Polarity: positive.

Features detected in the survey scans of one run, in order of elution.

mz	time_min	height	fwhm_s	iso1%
391.285	6.70	1.3e1	9	-
102.093	6.70	8.1e0	5	-
102.013	6.72	1.2e1	10	-
202.425	6.72	5.1e0	6	-
102.506	6.75	2.1e1	23	-
111.518	6.75	1.8e1	9	-
144.964	6.75	1.2e1	7	-
297.863	6.75	1.2e1	6	-
128.029	6.75	7.1e0	5	-
304.852	6.77	2.4e1	16	-
158.005	6.77	1.4e1	8	-
331.813	6.79	6.7e0	8	-
142.993	6.80	2.3e1	11	-
159.965	6.80	2.2e1	6	-
183.923	6.80	1.1e1	11	-
124.962	6.84	2.2e1	12	-
267.894	6.85	2.2e1	9	-
297.078	6.85	1.8e1	12	-
153.127	6.85	1.4e1	10	-
207.065	6.85	1.3e1	10	-
157.999	6.87	2.0e1	14	-
245.877	6.87	1.6e1	7	-
103.966	6.87	1.3e1	9	-
179.991	6.87	7.1e0	6	-
102.959	6.89	1.2e1	9	-
116.963	6.90	2.4e1	10	-
153.961	6.90	1.9e1	20	-
189.927	6.90	1.4e1	12	-
146.960	6.90	9.1e0	12	-
266.892	6.92	7.1e0	7	-
126.969	6.94	1.7e1	6	-
128.030	6.94	8.1e0	7	-
177.052	6.94	7.1e0	8	-
102.124	6.94	4.1e0	12	-
195.910	6.96	1.1e1	11	-
260.879	6.97	1.5e1	8	-
118.960	6.99	1.2e1	14	-
171.147	6.99	9.1e0	9	-
298.079	6.99	9.1e0	11	-
253.849	6.99	6.1e0	12	-
